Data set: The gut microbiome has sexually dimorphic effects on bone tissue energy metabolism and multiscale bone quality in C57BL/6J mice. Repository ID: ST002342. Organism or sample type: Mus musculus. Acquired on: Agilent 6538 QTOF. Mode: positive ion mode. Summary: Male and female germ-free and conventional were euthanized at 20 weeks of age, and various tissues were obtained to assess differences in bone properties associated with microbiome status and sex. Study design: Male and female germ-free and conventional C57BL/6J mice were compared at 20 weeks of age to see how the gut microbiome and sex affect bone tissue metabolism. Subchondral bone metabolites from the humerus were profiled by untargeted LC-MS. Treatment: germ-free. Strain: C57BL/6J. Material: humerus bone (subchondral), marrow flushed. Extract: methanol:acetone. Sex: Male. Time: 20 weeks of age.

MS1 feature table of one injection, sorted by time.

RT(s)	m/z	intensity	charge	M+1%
616	243.936	1.3e3	-	-
616	161.101	1.2e3	-	-
616	124.175	1.1e3	-	-
616	241.125	1.1e3	-	-
618	126.997	2.1e3	-	-
618	102.053	1.6e3	-	-
618	295.188	1.3e3	-	-
619	114.918	3.0e3	-	-
619	241.877	1.6e3	-	-
620	123.139	2.3e3	-	-
620	128.960	2.0e3	-	-
622	125.960	1.8e3	-	-
623	126.961	3.2e3	-	-
623	220.880	2.0e3	-	-
623	161.977	1.5e3	-	-
623	112.987	1.0e3	-	-
624	262.918	1.7e3	-	-
624	100.939	1.5e3	-	-
624	220.860	1.5e3	-	-
624	116.951	1.1e3	-	-
626	111.940	3.9e3	-	-
626	141.933	1.5e3	-	-
626	246.857	1.3e3	-	-
626	197.910	1.2e3	-	-
627	236.851	2.0e3	-	-
627	178.889	1.2e3	-	-
627	323.221	1.2e3	-	-
627	122.141	1.0e3	-	-
629	140.915	2.4e3	-	-
630	123.135	2.3e3	-	-
630	114.088	1.7e3	-	-
631	215.119	1.7e3	-	-
631	1559.912	1.6e3	-	-
631	221.874	1.2e3	-	-
631	243.888	1.2e3	-	-
633	114.914	3.0e3	-	-
633	248.893	2.6e3	-	-
634	285.276	2.4e3	-	-
634	200.852	1.7e3	-	-
634	128.948	1.7e3	-	-
634	241.882	1.5e3	-	-
634	193.972	1.2e3	-	-
637	139.117	1.6e3	-	-
637	220.932	1.3e3	-	-
638	108.961	5.1e3	-	-
638	106.001	2.5e3	-	-
638	555.798	1.2e3	-	-
639	108.077	3.4e3	-	-
639	194.932	1.4e3	-	-
641	126.965	3.3e3	-	-
641	305.154	2.1e3	-	-
641	122.141	8.6e2	-	-
643	115.960	3.6e3	-	-
643	102.053	1.4e3	-	-
643	226.158	1.4e3	-	-
643	161.977	1.2e3	-	-
645	150.127	2.3e3	-	-
645	158.946	1.4e3	-	-
645	215.124	1.2e3	-	-
646	295.188	1.7e3	-	-
646	132.099	1.2e3	-	-
646	120.903	9.2e2	-	-
646	124.194	8.3e2	-	-
648	100.928	2.3e3	-	-
648	102.088	1.3e3	-	-
648	297.164	1.2e3	-	-
649	115.956	3.1e3	-	-
650	114.914	3.0e3	-	-
650	139.121	1.5e3	-	-
650	130.084	9.5e2	-	-
652	116.928	1.2e3	-	-
653	102.940	1.4e3	-	-
654	241.877	1.4e3	-	-
654	144.990	1.4e3	-	-
654	111.965	1.2e3	-	-
656	111.943	3.5e3	-	-
656	123.139	2.2e3	-	-
656	130.998	1.9e3	-	-
656	120.078	1.9e3	-	-
656	144.927	1.4e3	-	-
656	175.118	1.4e3	-	-
656	148.906	8.9e2	-	-
657	128.948	2.2e3	-	-
657	200.852	1.5e3	-	-
657	124.175	1.2e3	-	-
657	122.080	1.1e3	-	-
660	197.915	1.4e3	-	-
660	123.007	1.2e3	-	-
660	132.899	1.0e3	-	-
663	150.127	2.9e3	-	-
663	172.861	1.6e3	-	-
663	158.972	1.2e3	-	-
664	108.080	3.0e3	-	-
667	184.883	3.9e3	-	-
667	132.099	1.5e3	-	-
667	172.938	8.9e2	-	-
668	215.119	1.2e3	-	-
669	115.956	3.0e3	-	-
669	301.134	1.3e3	-	-
669	104.954	1.2e3	-	-
